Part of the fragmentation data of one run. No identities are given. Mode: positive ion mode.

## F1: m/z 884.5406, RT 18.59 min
124.037 (0.05)
134.982 (0.48)
236.029 (1.00)
649.520 (0.03)
671.499 (0.11)
701.543 (0.03)

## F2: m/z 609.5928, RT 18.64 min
307.310 (0.27)
308.294 (0.99)
309.326 (0.29)
310.310 (1.00)
325.321 (0.28)
327.337 (0.26)
591.581 (0.12)

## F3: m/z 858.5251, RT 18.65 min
86.097 (0.07)
124.037 (0.04)
134.982 (0.46)
146.982 (0.14)
184.073 (0.11)
236.029 (1.00)
256.094 (0.11)
645.484 (0.08)
675.533 (0.15)
771.493 (0.02)

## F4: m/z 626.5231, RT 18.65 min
81.070 (0.02)
95.086 (0.02)
307.311 (0.30)
308.290 (0.79)
309.298 (1.00)
325.321 (0.35)
326.324 (0.38)
590.569 (0.35)

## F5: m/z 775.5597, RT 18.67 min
86.097 (0.13)
87.100 (0.02)
95.086 (0.02)
139.015 (0.12)
184.073 (0.29)
185.077 (0.04)
198.089 (1.00)
199.092 (0.17)
575.503 (0.13)

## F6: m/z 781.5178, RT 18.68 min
86.097 (0.09)
92.105 (0.03)
95.086 (0.03)
109.102 (0.02)
134.982 (0.66)
146.982 (0.24)
184.073 (0.08)
206.019 (1.00)
207.022 (0.12)
576.503 (0.10)
597.486 (0.04)
598.484 (0.20)
722.480 (0.02)

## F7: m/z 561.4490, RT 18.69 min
90.977 (0.41)
92.104 (0.44)
220.934 (1.00)
221.963 (0.29)
285.243 (0.34)
288.922 (0.52)
309.117 (0.28)
510.340 (0.27)

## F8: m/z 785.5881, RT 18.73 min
86.097 (0.10)
125.000 (0.06)
184.073 (1.00)
185.077 (0.11)

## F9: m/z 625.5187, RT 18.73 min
95.086 (0.02)
307.311 (0.35)
308.294 (1.00)
325.321 (0.39)
589.566 (0.16)

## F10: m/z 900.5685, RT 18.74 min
75.062 (0.02)
86.097 (0.15)
90.976 (0.02)
95.086 (0.03)
146.982 (0.52)
173.177 (0.04)
204.996 (0.03)
252.003 (0.06)
252.788 (0.03)
627.535 (0.12)
649.516 (1.00)
758.467 (0.03)
773.507 (0.33)
832.587 (0.23)

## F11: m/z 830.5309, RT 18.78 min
81.071 (0.02)
95.086 (0.02)
102.055 (0.03)
134.982 (0.54)
198.089 (0.03)
206.019 (1.00)
339.289 (0.04)
600.506 (0.03)
647.501 (0.16)

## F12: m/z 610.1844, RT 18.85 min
91.058 (0.05)
167.055 (0.04)
239.094 (0.07)
285.010 (0.08)
299.061 (0.07)
307.310 (0.27)
308.293 (0.96)
309.297 (0.27)
309.327 (0.27)
310.309 (1.00)
311.313 (0.31)
325.321 (0.31)
326.325 (0.09)
327.337 (0.29)
328.340 (0.08)
355.069 (0.12)
418.995 (0.04)
591.583 (0.07)
592.584 (0.08)

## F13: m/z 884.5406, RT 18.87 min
102.055 (0.02)
124.037 (0.07)
134.982 (0.50)
142.047 (0.02)
146.981 (0.03)
236.029 (1.00)
649.518 (0.02)
671.500 (0.11)
701.538 (0.02)

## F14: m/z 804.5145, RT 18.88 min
86.097 (0.02)
116.968 (0.04)
134.982 (0.60)
184.073 (0.11)
195.036 (0.07)
198.089 (0.17)
199.092 (0.04)
206.019 (1.00)
313.274 (0.04)
599.504 (0.04)
621.485 (0.15)

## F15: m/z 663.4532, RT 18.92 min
92.111 (0.04)
100.113 (0.05)
327.079 (0.04)
381.382 (0.09)
383.140 (0.23)
439.203 (0.54)
495.265 (1.00)
551.328 (0.36)
607.389 (0.08)

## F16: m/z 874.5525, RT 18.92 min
86.097 (0.25)
95.086 (0.03)
107.086 (0.02)
146.982 (0.47)
184.073 (0.08)
250.047 (0.03)
313.274 (0.07)
491.254 (0.03)
601.516 (0.09)
623.500 (1.00)
747.493 (0.34)
806.568 (0.21)
860.615 (0.02)

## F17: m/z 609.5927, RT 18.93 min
91.058 (0.03)
239.095 (0.04)
285.010 (0.05)
299.061 (0.03)
307.310 (0.27)
308.294 (0.96)
309.326 (0.29)
310.310 (1.00)
325.321 (0.24)
327.337 (0.28)
355.070 (0.07)
591.581 (0.09)

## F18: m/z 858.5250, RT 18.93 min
81.071 (0.02)
86.097 (0.05)
102.055 (0.03)
124.037 (0.06)
134.982 (0.46)
146.982 (0.11)
184.074 (0.04)
236.029 (1.00)
256.094 (0.05)
623.503 (0.04)
645.484 (0.13)
653.550 (0.02)
675.529 (0.12)
799.514 (0.03)

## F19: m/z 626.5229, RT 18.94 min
81.071 (0.04)
91.055 (0.02)
95.086 (0.04)
121.101 (0.02)
307.311 (0.32)
308.290 (0.84)
309.298 (1.00)
325.321 (0.36)
326.324 (0.36)
590.569 (0.30)

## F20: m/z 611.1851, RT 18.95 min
91.058 (0.31)
167.055 (0.15)
168.056 (0.05)
221.084 (0.04)
239.094 (0.24)
240.095 (0.13)
285.009 (0.28)
286.010 (0.18)
299.061 (0.21)
300.062 (0.16)
303.019 (0.04)
304.021 (0.02)
307.311 (0.24)
308.290 (0.67)
309.297 (0.94)
309.327 (0.17)
310.305 (0.80)
311.313 (1.00)
312.318 (0.14)
325.321 (0.19)
326.324 (0.27)
327.336 (0.23)
328.341 (0.26)
329.345 (0.04)
345.977 (0.04)
355.069 (0.29)
356.070 (0.40)
373.080 (0.02)
374.081 (0.04)
416.038 (0.04)
418.993 (0.06)
419.996 (0.12)
592.585 (0.14)
593.587 (0.06)

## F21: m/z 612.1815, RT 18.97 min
91.058 (0.94)
93.055 (0.10)
167.055 (0.34)
221.084 (0.06)
239.095 (0.59)
240.096 (0.24)
241.091 (0.23)
285.010 (0.48)
286.009 (0.30)
287.007 (0.54)
299.061 (0.40)
300.062 (0.20)
301.059 (0.44)
305.017 (0.06)
307.309 (0.13)
308.289 (0.21)
309.295 (0.52)
310.302 (0.52)
311.312 (0.63)
312.316 (0.40)
325.321 (0.07)
326.324 (0.14)
327.331 (0.13)
328.339 (0.16)
344.976 (0.06)
346.973 (0.12)
355.069 (0.62)
356.070 (0.37)
357.068 (1.00)
373.079 (0.06)
375.078 (0.17)
417.034 (0.05)
418.994 (0.11)
419.994 (0.11)
420.994 (0.29)
593.588 (0.10)

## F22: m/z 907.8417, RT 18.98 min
195.036 (0.05)
307.311 (0.41)
308.294 (1.00)
325.321 (0.38)
333.081 (0.04)
589.566 (0.26)

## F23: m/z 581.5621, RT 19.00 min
281.295 (0.24)
282.279 (1.00)
299.305 (0.25)
307.310 (0.26)
308.294 (0.91)
325.321 (0.28)
563.553 (0.12)

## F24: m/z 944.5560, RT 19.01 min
86.097 (0.29)
139.842 (0.04)
146.982 (1.00)
159.096 (0.04)
445.267 (0.05)
467.254 (0.04)
487.341 (0.04)
603.531 (0.23)
625.513 (0.70)
727.858 (0.05)
749.507 (0.42)
808.583 (0.45)

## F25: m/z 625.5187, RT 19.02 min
95.086 (0.02)
307.311 (0.36)
308.295 (1.00)
325.321 (0.39)
589.567 (0.17)

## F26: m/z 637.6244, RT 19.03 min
100.113 (0.15)
117.138 (0.03)
307.310 (0.30)
308.259 (0.03)
308.294 (0.97)
309.326 (0.02)
310.310 (0.15)
325.322 (0.27)
327.335 (0.03)
335.341 (0.03)
336.325 (0.19)
337.357 (0.30)
338.341 (1.00)
353.351 (0.06)
355.368 (0.48)
364.357 (0.03)
381.383 (0.22)
619.613 (0.28)

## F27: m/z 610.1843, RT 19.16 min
91.058 (0.11)
92.112 (0.02)
167.055 (0.07)
239.095 (0.12)
285.009 (0.17)
299.061 (0.13)
307.310 (0.29)
308.293 (0.97)
309.297 (0.23)
309.327 (0.27)
310.309 (1.00)
311.314 (0.28)
325.321 (0.27)
326.324 (0.09)
327.337 (0.27)
328.340 (0.07)
344.975 (0.03)
355.069 (0.26)
418.996 (0.06)
591.581 (0.09)
592.588 (0.05)

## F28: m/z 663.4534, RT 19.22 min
327.078 (0.06)
383.140 (0.22)
439.203 (0.52)
495.266 (1.00)
551.328 (0.39)
607.391 (0.09)

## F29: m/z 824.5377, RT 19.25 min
83.086 (0.03)
85.102 (0.04)
86.097 (0.32)
95.086 (0.04)
146.982 (1.00)
162.956 (0.04)
184.073 (0.42)
198.089 (0.08)
239.236 (0.03)
441.239 (0.05)
551.503 (0.31)
573.485 (0.57)
697.476 (0.42)
756.551 (0.35)

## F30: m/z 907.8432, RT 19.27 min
307.311 (0.42)
308.295 (1.00)
325.321 (0.43)
589.566 (0.33)

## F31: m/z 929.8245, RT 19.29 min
184.073 (0.26)
185.076 (0.03)
629.558 (0.88)
929.824 (1.00)

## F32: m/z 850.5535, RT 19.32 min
81.070 (0.04)
83.086 (0.04)
86.097 (0.31)
95.086 (0.04)
109.102 (0.02)
146.982 (1.00)
467.253 (0.04)
577.518 (0.34)
599.500 (0.89)
723.493 (0.54)
782.566 (0.42)

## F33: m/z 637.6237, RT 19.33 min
100.113 (0.06)
307.310 (0.27)
308.294 (1.00)
310.310 (0.04)
325.321 (0.27)
336.326 (0.04)
337.357 (0.30)
338.341 (0.95)
355.368 (0.32)
381.383 (0.07)
601.601 (0.02)
619.614 (0.17)

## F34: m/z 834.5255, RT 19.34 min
81.071 (0.02)
86.097 (0.15)
95.086 (0.03)
124.037 (0.05)
125.000 (0.05)
134.982 (0.48)
146.982 (0.15)
184.073 (0.96)
236.029 (1.00)
313.272 (0.02)
621.485 (0.10)
629.549 (0.03)
651.528 (0.13)
775.526 (0.02)

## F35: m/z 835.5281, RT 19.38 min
86.097 (0.13)
124.037 (0.06)
125.000 (0.04)
134.982 (0.56)
146.982 (0.18)
184.073 (0.74)
185.078 (0.07)
236.029 (1.00)
237.033 (0.15)
622.488 (0.09)
630.555 (0.03)
652.518 (0.09)
776.516 (0.03)

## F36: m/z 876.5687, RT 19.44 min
81.071 (0.04)
83.086 (0.04)
86.097 (0.28)
95.086 (0.04)
109.102 (0.03)
121.101 (0.04)
135.117 (0.03)
146.982 (1.00)
265.252 (0.03)
467.254 (0.06)
504.344 (0.03)
603.535 (0.28)
625.516 (0.89)
749.508 (0.52)
808.583 (0.41)

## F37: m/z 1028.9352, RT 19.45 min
86.097 (0.02)
92.106 (0.03)
105.070 (0.14)
117.070 (0.05)
131.085 (0.12)
146.981 (0.11)
159.117 (0.03)
204.930 (0.02)
252.140 (0.02)
355.300 (0.09)
384.277 (0.04)
384.326 (1.00)
388.678 (0.02)
401.352 (0.60)
573.485 (0.04)
665.596 (0.29)
668.701 (0.02)
686.440 (0.04)
1019.479 (0.03)

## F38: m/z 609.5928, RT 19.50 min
307.310 (0.28)
308.294 (0.97)
309.326 (0.29)
310.310 (1.00)
325.321 (0.27)
327.337 (0.26)
591.582 (0.11)

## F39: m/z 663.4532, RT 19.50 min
100.112 (0.02)
327.077 (0.07)
381.383 (0.04)
383.140 (0.18)
439.203 (0.50)
495.265 (1.00)
551.328 (0.41)
607.391 (0.09)

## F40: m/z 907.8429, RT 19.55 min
307.311 (0.43)
308.295 (1.00)
325.321 (0.43)
589.566 (0.33)

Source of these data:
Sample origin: Homo sapiens
Mass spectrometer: Exactive (Thermo Scientific)
Treatment: untreated control
Strain: HepG2
Extract: chloroform/methanol
Material: hepatoma cells
Dataset: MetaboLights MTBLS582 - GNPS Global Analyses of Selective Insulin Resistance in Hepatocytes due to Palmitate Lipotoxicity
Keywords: Homo sapiens
Repository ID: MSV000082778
